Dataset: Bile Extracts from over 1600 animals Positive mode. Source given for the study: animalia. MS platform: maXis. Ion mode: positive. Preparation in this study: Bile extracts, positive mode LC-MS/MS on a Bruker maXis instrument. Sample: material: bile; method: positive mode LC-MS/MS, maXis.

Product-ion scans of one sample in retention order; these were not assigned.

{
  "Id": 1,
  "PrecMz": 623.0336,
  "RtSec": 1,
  "mz_array": [289.9444, 329.9548, 331.9524, 351.9610, 393.9713, 395.9691, 413.9778, 415.9730, 455.9889, 457.9868, 475.9951, 477.9910, 478.9906, 540.0056, 541.0117, 558.0155, 559.0266, 623.0319],
  "intensity_array": [7, 5, 11, 10, 23, 6, 13, 13, 23, 6, 22, 40, 5, 100, 12, 36, 5, 96]
}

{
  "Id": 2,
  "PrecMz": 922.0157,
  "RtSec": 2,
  "mz_array": [789.9559, 922.0056],
  "intensity_array": [5, 100]
}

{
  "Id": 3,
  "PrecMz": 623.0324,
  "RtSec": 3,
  "mz_array": [289.9462, 291.9371, 331.9526, 333.9543, 351.9594, 393.9682, 395.9642, 413.9752, 415.9705, 455.9906, 457.9789, 475.9930, 477.9889, 478.9824, 540.0063, 541.0095, 558.0188, 623.0322],
  "intensity_array": [8, 5, 14, 5, 7, 21, 5, 14, 13, 17, 6, 23, 36, 7, 100, 10, 32, 88]
}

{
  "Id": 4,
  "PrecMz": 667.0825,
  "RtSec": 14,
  "mz_array": [122.9269, 135.0011, 158.9729, 191.0793, 216.9236, 226.9545, 242.9272, 258.8999, 262.9158, 272.9424, 351.9634, 362.9296, 393.9251, 539.9958, 557.9874, 622.0277, 623.0293, 624.0429],
  "intensity_array": [5, 5, 7, 4, 9, 27, 15, 9, 5, 4, 5, 5, 5, 18, 4, 100, 17, 6]
}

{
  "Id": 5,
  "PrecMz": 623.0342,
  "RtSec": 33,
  "mz_array": [125.9944, 289.9424, 331.9537, 351.9597, 352.9471, 353.9497, 393.9698, 413.9745, 415.9723, 455.9920, 457.9780, 475.9923, 477.9883, 478.9869, 540.0065, 541.0072, 558.0154, 623.0337],
  "intensity_array": [6, 9, 11, 7, 5, 5, 23, 16, 15, 24, 6, 26, 45, 7, 100, 13, 34, 84]
}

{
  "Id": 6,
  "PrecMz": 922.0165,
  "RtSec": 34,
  "mz_array": [339.0324, 526.5405, 643.9910, 674.8891, 711.8893, 922.0178],
  "intensity_array": [5, 5, 7, 5, 5, 100]
}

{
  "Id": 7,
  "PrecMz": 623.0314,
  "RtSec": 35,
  "mz_array": [269.9352, 289.9460, 290.9274, 331.9556, 333.9554, 351.9600, 393.9725, 413.9735, 415.9751, 455.9878, 457.9870, 475.9904, 477.9871, 478.9927, 540.0061, 541.0121, 558.0198, 623.0332],
  "intensity_array": [5, 8, 5, 13, 6, 10, 24, 12, 13, 19, 8, 23, 38, 6, 100, 12, 34, 97]
}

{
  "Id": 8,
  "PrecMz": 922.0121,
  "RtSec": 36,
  "mz_array": [540.5411, 580.7214, 678.9677, 922.0179],
  "intensity_array": [6, 5, 6, 100]
}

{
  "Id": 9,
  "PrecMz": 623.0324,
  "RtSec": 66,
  "mz_array": [289.9417, 329.9582, 331.9549, 333.9520, 351.9614, 353.9537, 373.9633, 393.9716, 413.9776, 415.9715, 455.9894, 475.9950, 477.9908, 478.9901, 540.0058, 541.0092, 558.0167, 623.0335],
  "intensity_array": [6, 6, 11, 5, 7, 6, 5, 26, 15, 18, 18, 24, 41, 6, 100, 16, 31, 91]
}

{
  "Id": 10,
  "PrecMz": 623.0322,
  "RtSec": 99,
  "mz_array": [269.9370, 287.9494, 289.9455, 329.9615, 331.9531, 351.9632, 393.9685, 413.9781, 415.9705, 455.9876, 457.9814, 475.9911, 477.9882, 478.9869, 540.0081, 541.0091, 558.0168, 623.0323],
  "intensity_array": [5, 5, 11, 5, 13, 11, 26, 17, 16, 19, 9, 19, 40, 6, 100, 12, 34, 97]
}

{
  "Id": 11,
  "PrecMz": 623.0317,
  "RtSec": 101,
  "mz_array": [204.9720, 289.9436, 331.9514, 351.9604, 353.9557, 393.9699, 395.9671, 413.9781, 415.9716, 455.9877, 457.9777, 475.9935, 477.9885, 478.9891, 540.0053, 541.0101, 558.0193, 623.0313],
  "intensity_array": [6, 7, 12, 12, 6, 20, 6, 14, 15, 23, 6, 26, 36, 6, 100, 13, 31, 98]
}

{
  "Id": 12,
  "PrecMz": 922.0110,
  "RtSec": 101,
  "mz_array": [304.2747, 922.0106],
  "intensity_array": [5, 100]
}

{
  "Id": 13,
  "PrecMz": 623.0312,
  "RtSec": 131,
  "mz_array": [287.9444, 289.9420, 331.9572, 333.9504, 351.9616, 353.9567, 373.9684, 393.9697, 413.9772, 415.9698, 455.9866, 457.9854, 475.9950, 477.9883, 540.0066, 541.0118, 558.0157, 623.0331],
  "intensity_array": [5, 6, 14, 5, 7, 5, 6, 22, 13, 14, 21, 8, 21, 38, 100, 12, 32, 93]
}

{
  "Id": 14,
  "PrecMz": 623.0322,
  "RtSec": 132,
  "mz_array": [269.9375, 287.9485, 289.9472, 331.9553, 351.9559, 353.9573, 373.9611, 393.9721, 413.9772, 415.9672, 455.9858, 457.9835, 475.9913, 477.9877, 540.0068, 541.0081, 558.0173, 623.0298],
  "intensity_array": [5, 6, 7, 15, 10, 5, 5, 21, 12, 12, 20, 8, 26, 39, 100, 14, 36, 94]
}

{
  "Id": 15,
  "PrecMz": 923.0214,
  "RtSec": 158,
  "mz_array": [301.0728, 302.0443, 302.0793, 303.0630],
  "intensity_array": [100, 8, 16, 16]
}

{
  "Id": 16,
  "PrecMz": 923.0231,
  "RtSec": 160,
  "mz_array": [301.0073, 301.0710, 302.0743, 303.0668, 923.0111],
  "intensity_array": [5, 100, 19, 8, 9]
}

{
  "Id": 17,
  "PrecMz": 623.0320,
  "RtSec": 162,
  "mz_array": [287.9491, 289.9420, 290.9223, 329.9596, 331.9550, 351.9583, 353.9590, 393.9682, 413.9767, 415.9720, 455.9855, 457.9848, 475.9967, 477.9891, 540.0051, 541.0104, 558.0165, 623.0317],
  "intensity_array": [5, 8, 5, 6, 14, 9, 6, 23, 13, 15, 20, 8, 23, 40, 100, 14, 34, 95]
}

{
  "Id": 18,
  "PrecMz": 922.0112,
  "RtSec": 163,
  "mz_array": [177.0211, 301.0711, 302.0607, 644.0088, 645.0472, 680.9425, 922.0088],
  "intensity_array": [5, 38, 7, 5, 5, 5, 100]
}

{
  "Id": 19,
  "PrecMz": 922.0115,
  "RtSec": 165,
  "mz_array": [115.0333, 301.0379, 301.0778, 418.0536, 489.9858, 572.8969, 622.0236, 644.0165, 677.9665, 789.9967, 922.0117],
  "intensity_array": [4, 5, 21, 5, 5, 4, 6, 6, 5, 6, 100]
}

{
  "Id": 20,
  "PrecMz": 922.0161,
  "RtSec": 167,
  "mz_array": [301.0369, 301.0738, 302.0856, 790.0158, 922.0194],
  "intensity_array": [5, 14, 5, 6, 100]
}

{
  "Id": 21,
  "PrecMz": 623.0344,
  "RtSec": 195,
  "mz_array": [269.9387, 289.9424, 331.9543, 351.9605, 353.9566, 393.9724, 413.9753, 415.9723, 455.9879, 457.9817, 475.9941, 477.9910, 478.9751, 540.0064, 541.0140, 558.0161, 559.0119, 623.0300],
  "intensity_array": [5, 6, 13, 11, 8, 26, 16, 16, 22, 6, 23, 38, 5, 100, 9, 34, 6, 95]
}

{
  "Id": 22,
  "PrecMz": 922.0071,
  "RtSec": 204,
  "mz_array": [301.1223, 302.1132, 363.0918, 558.2567, 560.3015, 644.0179, 714.0862, 922.0135],
  "intensity_array": [6, 5, 7, 5, 5, 7, 5, 100]
}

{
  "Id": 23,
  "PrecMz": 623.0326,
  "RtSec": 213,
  "mz_array": [287.9469, 289.9416, 291.9392, 329.9623, 331.9523, 351.9614, 353.9574, 393.9699, 413.9764, 415.9734, 455.9857, 457.9870, 475.9930, 477.9888, 540.0064, 541.0090, 558.0180, 623.0315],
  "intensity_array": [5, 7, 4, 4, 10, 8, 6, 22, 16, 14, 19, 6, 21, 35, 100, 14, 32, 93]
}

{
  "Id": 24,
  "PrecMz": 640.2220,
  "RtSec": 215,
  "mz_array": [132.0793, 226.9526, 302.1161, 438.1767, 510.1035, 524.1704, 524.2336, 525.2319, 542.2479, 543.1987, 543.2537, 544.2517, 545.2556, 560.2610, 561.2394, 561.2794, 575.2385, 602.0287],
  "intensity_array": [4, 6, 7, 4, 4, 7, 8, 5, 100, 12, 41, 15, 6, 23, 7, 7, 4, 8]
}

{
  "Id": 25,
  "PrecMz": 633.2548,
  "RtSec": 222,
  "mz_array": [227.0825, 241.0992, 255.1128, 256.1151, 257.1223, 283.1058, 301.1165, 302.1182],
  "intensity_array": [5, 6, 100, 18, 5, 28, 73, 10]
}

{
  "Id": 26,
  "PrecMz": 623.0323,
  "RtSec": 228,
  "mz_array": [287.9471, 289.9431, 329.9588, 331.9524, 351.9589, 393.9736, 413.9794, 415.9738, 455.9878, 457.9818, 475.9928, 477.9901, 478.9782, 524.2427, 540.0069, 541.0127, 558.0178, 623.0312],
  "intensity_array": [6, 8, 5, 11, 11, 23, 15, 13, 19, 9, 20, 39, 6, 10, 100, 11, 32, 81]
}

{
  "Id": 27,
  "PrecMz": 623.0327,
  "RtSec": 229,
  "mz_array": [289.9417, 309.9526, 329.9573, 331.9526, 351.9577, 373.9625, 393.9712, 413.9769, 415.9737, 455.9880, 457.9835, 475.9949, 477.9881, 524.2435, 540.0063, 541.0085, 558.0173, 623.0310],
  "intensity_array": [7, 5, 6, 10, 9, 6, 21, 15, 15, 19, 8, 20, 37, 11, 100, 12, 31, 95]
}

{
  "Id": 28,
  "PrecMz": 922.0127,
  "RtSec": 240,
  "mz_array": [460.2454, 496.1984, 536.2809, 555.2513, 558.2576, 800.4374, 875.8402, 922.0173],
  "intensity_array": [6, 5, 8, 6, 25, 5, 7, 100]
}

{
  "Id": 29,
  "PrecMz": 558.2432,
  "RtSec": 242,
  "mz_array": [148.0060, 151.0811, 213.1617, 269.1281, 335.2400, 350.0494, 500.2555, 504.2141, 522.2400, 523.2145, 536.1625, 536.2220, 541.2318, 552.2044, 552.2360, 553.2257, 556.2280, 558.2424],
  "intensity_array": [4, 2, 2, 2, 3, 2, 2, 3, 5, 2, 2, 2, 2, 2, 2, 2, 3, 100]
}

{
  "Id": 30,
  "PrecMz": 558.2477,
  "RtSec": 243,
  "mz_array": [135.1175, 139.1194, 148.0032, 184.1160, 199.0713, 213.1607, 229.1573, 244.1256, 245.0546, 253.1653, 253.1941, 374.1160, 421.1804, 520.2638, 522.1753, 552.2211, 555.2472, 558.2466],
  "intensity_array": [5, 6, 6, 5, 5, 6, 5, 5, 5, 6, 8, 5, 5, 6, 5, 9, 7, 100]
}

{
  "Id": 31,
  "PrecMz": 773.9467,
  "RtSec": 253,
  "mz_array": [337.2514, 338.2556, 462.2662, 463.2701, 464.2683, 480.2767, 481.2810, 498.2872, 499.2909, 516.2984],
  "intensity_array": [15, 4, 100, 30, 9, 42, 12, 27, 8, 10]
}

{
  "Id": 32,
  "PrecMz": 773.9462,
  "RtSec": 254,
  "mz_array": [337.2523, 338.2548, 462.2662, 463.2690, 464.2682, 480.2762, 481.2801, 498.2870, 499.2899, 516.2972],
  "intensity_array": [17, 5, 100, 30, 10, 42, 13, 26, 8, 10]
}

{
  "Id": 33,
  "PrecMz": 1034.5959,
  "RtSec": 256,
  "mz_array": [337.2519, 338.2561, 462.2662, 463.2697, 464.2678, 480.2768, 481.2804, 482.2778, 498.2867, 499.2897, 516.2975, 1031.5909],
  "intensity_array": [13, 4, 100, 33, 10, 49, 16, 5, 31, 10, 12, 6]
}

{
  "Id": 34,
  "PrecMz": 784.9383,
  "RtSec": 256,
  "mz_array": [337.2524, 395.2582, 413.2642, 462.2666, 463.2677, 464.2667, 480.2750, 481.2737, 482.2780, 498.2892, 499.2945, 502.2594, 516.2979, 520.2693, 521.2694, 538.2797, 539.2842, 540.2791],
  "intensity_array": [16, 4, 6, 93, 29, 8, 36, 10, 4, 20, 5, 8, 7, 27, 7, 100, 32, 11]
}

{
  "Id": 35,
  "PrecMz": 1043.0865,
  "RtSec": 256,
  "mz_array": [337.2559, 462.2660, 463.2703, 480.2767, 481.2784, 498.2878, 499.2900, 500.2860, 516.2974, 517.3039, 520.2639, 538.2811, 539.2839, 540.2864, 1031.5925, 1032.5996, 1033.5969, 1034.5986],
  "intensity_array": [6, 48, 18, 46, 17, 61, 17, 5, 38, 13, 6, 100, 37, 13, 32, 23, 10, 5]
}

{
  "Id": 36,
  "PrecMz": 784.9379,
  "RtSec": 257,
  "mz_array": [337.2531, 338.2558, 395.2541, 413.2667, 462.2657, 463.2701, 464.2679, 480.2765, 481.2793, 498.2891, 499.2894, 502.2578, 516.2958, 520.2715, 521.2700, 538.2806, 539.2860, 540.2805],
  "intensity_array": [19, 4, 5, 8, 86, 28, 8, 36, 11, 19, 6, 11, 6, 24, 7, 100, 30, 9]
}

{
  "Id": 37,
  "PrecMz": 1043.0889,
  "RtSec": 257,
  "mz_array": [462.2695, 463.2690, 480.2750, 481.2800, 482.2821, 498.2868, 499.2909, 500.2868, 516.2996, 517.3005, 518.3049, 520.2730, 538.2802, 539.2858, 540.2854, 1031.5956, 1032.5981, 1033.6030],
  "intensity_array": [60, 16, 55, 18, 7, 61, 20, 6, 43, 13, 6, 9, 100, 36, 12, 33, 23, 11]
}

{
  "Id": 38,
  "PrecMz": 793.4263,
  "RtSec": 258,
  "mz_array": [337.2544, 338.2547, 462.2652, 463.2705, 464.2690, 480.2788, 481.2627, 481.2857, 498.2838, 499.2923, 500.2106, 502.2351, 516.3049, 520.2682, 538.2803, 539.2866, 554.2382, 560.2668],
  "intensity_array": [19, 8, 100, 27, 7, 35, 5, 6, 16, 7, 10, 7, 8, 15, 51, 18, 6, 13]
}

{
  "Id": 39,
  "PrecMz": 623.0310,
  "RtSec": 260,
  "mz_array": [269.9409, 287.9503, 289.9431, 329.9573, 331.9538, 351.9603, 393.9706, 413.9773, 415.9725, 455.9900, 457.9855, 475.9937, 477.9884, 478.9903, 540.0068, 541.0114, 558.0177, 623.0330],
  "intensity_array": [6, 6, 8, 6, 15, 10, 23, 15, 14, 23, 9, 28, 33, 6, 100, 14, 32, 94]
}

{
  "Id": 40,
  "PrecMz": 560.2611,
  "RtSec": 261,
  "mz_array": [199.1414, 241.9979, 319.2419, 337.2478, 378.2819, 506.2041, 506.2352, 522.2491, 524.2499, 525.2454, 554.2497, 555.2551, 556.2321, 557.2111, 557.2439, 558.1755, 558.2504, 560.2616],
  "intensity_array": [2, 2, 2, 3, 2, 2, 2, 2, 4, 1, 6, 3, 1, 2, 3, 2, 6, 100]
}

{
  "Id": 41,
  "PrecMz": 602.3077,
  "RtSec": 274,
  "mz_array": [133.0954, 223.1492, 239.1280, 259.2256, 261.0971, 282.1195, 362.3020, 430.2920, 477.3158, 503.1583, 540.1456, 567.3011, 596.3096, 596.4300, 600.2590, 600.2968, 602.3062],
  "intensity_array": [5, 5, 5, 4, 5, 5, 5, 4, 5, 5, 4, 5, 5, 5, 15, 26, 100]
}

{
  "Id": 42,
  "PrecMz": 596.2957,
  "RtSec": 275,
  "mz_array": [99.0571, 130.0504, 156.0710, 213.1606, 217.1689, 408.1828, 457.3099, 522.2534, 540.2850, 542.2794, 560.2316, 560.2814, 561.2799, 578.2274, 578.2777, 579.2393, 594.2903, 596.2939],
  "intensity_array": [2, 2, 2, 3, 2, 2, 2, 2, 2, 5, 2, 5, 3, 3, 5, 2, 8, 100]
}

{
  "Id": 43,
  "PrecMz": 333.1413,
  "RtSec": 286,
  "mz_array": [199.0880, 213.1059, 214.1119, 241.0995, 242.1022, 269.0868, 301.1164],
  "intensity_array": [8, 19, 5, 100, 26, 8, 10]
}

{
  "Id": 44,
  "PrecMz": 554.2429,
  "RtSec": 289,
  "mz_array": [457.3212, 473.2778, 473.3215, 475.3372, 476.3394, 477.3289, 502.3011, 554.2429],
  "intensity_array": [5, 8, 6, 100, 30, 5, 6, 27]
}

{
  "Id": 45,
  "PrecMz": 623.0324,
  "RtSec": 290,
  "mz_array": [287.9404, 289.9456, 290.9263, 331.9519, 351.9603, 373.9614, 393.9729, 413.9785, 415.9713, 455.9908, 457.9828, 475.9935, 477.9913, 540.0070, 541.0076, 558.0200, 559.0312, 623.0324],
  "intensity_array": [5, 9, 5, 11, 9, 6, 27, 15, 13, 20, 6, 23, 35, 100, 10, 35, 5, 78]
}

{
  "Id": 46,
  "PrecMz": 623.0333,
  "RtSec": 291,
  "mz_array": [125.9926, 289.9424, 291.9403, 331.9520, 351.9587, 373.9687, 393.9690, 413.9757, 415.9727, 455.9893, 457.9812, 475.9910, 477.9892, 540.0067, 541.0052, 558.0151, 559.0237, 623.0302],
  "intensity_array": [5, 9, 6, 11, 9, 6, 23, 14, 15, 27, 7, 27, 43, 100, 12, 38, 5, 89]
}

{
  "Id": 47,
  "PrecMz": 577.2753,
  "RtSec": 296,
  "mz_array": [105.0747, 148.0037, 149.0056, 379.2939, 504.3189, 524.2825, 525.2894, 526.2925, 527.3039, 542.2744, 543.2683, 544.2615, 544.3206, 560.2751, 561.3130, 562.3142, 562.3533, 577.2708],
  "intensity_array": [5, 100, 7, 7, 19, 40, 16, 49, 10, 10, 7, 11, 15, 7, 7, 7, 8, 21]
}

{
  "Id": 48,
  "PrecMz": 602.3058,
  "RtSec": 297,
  "mz_array": [131.0827, 149.0150, 211.0582, 216.1193, 271.1164, 287.1452, 316.8478, 318.1652, 377.0867, 396.9458, 484.1680, 599.2843, 600.2919, 602.3099],
  "intensity_array": [5, 5, 6, 6, 8, 6, 6, 5, 5, 5, 5, 6, 79, 100]
}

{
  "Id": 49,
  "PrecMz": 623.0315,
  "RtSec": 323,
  "mz_array": [125.9940, 287.9503, 289.9430, 291.9338, 331.9427, 351.9604, 353.9570, 393.9687, 413.9769, 415.9673, 455.9898, 457.9804, 475.9946, 477.9916, 540.0042, 541.0049, 558.0170, 623.0309],
  "intensity_array": [6, 6, 9, 6, 11, 9, 6, 26, 17, 12, 22, 9, 24, 41, 100, 10, 32, 86]
}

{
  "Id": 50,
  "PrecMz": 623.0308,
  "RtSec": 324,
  "mz_array": [269.9363, 289.9459, 292.9224, 331.9524, 351.9641, 353.9582, 393.9673, 413.9796, 415.9705, 455.9850, 457.9848, 475.9906, 477.9921, 478.9822, 540.0053, 541.0050, 558.0174, 623.0318],
  "intensity_array": [7, 6, 5, 10, 10, 4, 22, 16, 16, 22, 5, 20, 32, 5, 100, 13, 34, 88]
}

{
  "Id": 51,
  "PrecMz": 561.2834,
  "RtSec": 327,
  "mz_array": [135.1206, 142.9067, 142.9391, 144.9332, 287.1398, 364.9952, 441.3496, 524.2747, 548.1740, 561.2799],
  "intensity_array": [4, 4, 51, 4, 3, 3, 3, 3, 3, 100]
}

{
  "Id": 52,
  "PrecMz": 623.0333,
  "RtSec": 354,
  "mz_array": [125.9924, 269.9320, 287.9518, 289.9435, 311.9509, 331.9569, 351.9622, 393.9714, 413.9757, 415.9724, 455.9882, 457.9791, 475.9941, 477.9885, 540.0058, 541.0073, 558.0131, 623.0307],
  "intensity_array": [8, 6, 7, 7, 5, 13, 5, 19, 19, 12, 26, 8, 24, 33, 90, 12, 39, 100]
}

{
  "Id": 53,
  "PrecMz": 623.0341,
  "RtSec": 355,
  "mz_array": [204.9774, 289.9437, 331.9501, 333.9550, 351.9619, 353.9596, 393.9685, 413.9753, 415.9728, 455.9904, 457.9847, 475.9913, 477.9872, 540.0063, 541.0167, 558.0200, 559.0187, 623.0308],
  "intensity_array": [6, 12, 13, 6, 10, 7, 22, 14, 12, 22, 8, 23, 42, 100, 13, 28, 7, 86]
}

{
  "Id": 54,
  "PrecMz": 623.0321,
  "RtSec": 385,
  "mz_array": [269.9369, 331.9517, 351.9560, 353.9475, 373.9670, 393.9709, 395.9646, 413.9766, 415.9760, 455.9924, 457.9850, 475.9951, 477.9871, 478.9922, 540.0103, 541.0090, 558.0159, 623.0318],
  "intensity_array": [8, 10, 10, 7, 7, 25, 8, 11, 14, 17, 7, 23, 40, 7, 100, 10, 31, 75]
}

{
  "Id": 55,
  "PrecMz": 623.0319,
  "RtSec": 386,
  "mz_array": [125.9928, 248.9814, 269.9403, 289.9365, 290.9329, 331.9502, 351.9568, 353.9573, 393.9687, 413.9778, 415.9745, 455.9858, 475.9911, 477.9893, 540.0035, 541.0081, 558.0137, 623.0305],
  "intensity_array": [7, 6, 6, 8, 7, 15, 9, 7, 22, 15, 14, 29, 21, 32, 100, 8, 27, 80]
}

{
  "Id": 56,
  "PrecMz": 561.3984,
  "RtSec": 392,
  "mz_array": [135.0109, 220.9377, 306.9652, 561.3947],
  "intensity_array": [4, 3, 5, 100]
}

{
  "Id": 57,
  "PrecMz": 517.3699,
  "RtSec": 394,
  "mz_array": [135.0058, 186.0796, 199.1411, 241.2061, 293.1098, 316.9400, 337.2543, 517.3720],
  "intensity_array": [14, 5, 6, 5, 5, 5, 8, 100]
}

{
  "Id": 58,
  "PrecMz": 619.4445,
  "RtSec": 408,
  "mz_array": [269.9406, 289.9450, 290.9272, 329.9570, 331.9507, 351.9577, 373.9664, 393.9696, 413.9778, 415.9699, 455.9382, 455.9886, 457.9875, 475.9972, 477.9860, 540.0064, 558.0146, 619.4384],
  "intensity_array": [7, 8, 7, 7, 12, 11, 9, 27, 17, 20, 7, 26, 9, 23, 39, 100, 27, 49]
}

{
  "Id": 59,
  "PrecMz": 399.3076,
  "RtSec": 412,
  "mz_array": [95.0877, 135.0094, 184.0797, 217.0980, 399.3047],
  "intensity_array": [1, 3, 6, 2, 100]
}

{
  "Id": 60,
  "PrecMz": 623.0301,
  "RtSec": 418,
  "mz_array": [269.9346, 291.9343, 331.9534, 351.9558, 373.9720, 393.9729, 395.9621, 413.9791, 415.9738, 455.9872, 457.9660, 457.9940, 475.9919, 477.9893, 540.0062, 541.0095, 558.0146, 623.0305],
  "intensity_array": [7, 7, 14, 7, 6, 25, 8, 21, 22, 20, 7, 9, 27, 43, 100, 15, 47, 91]
}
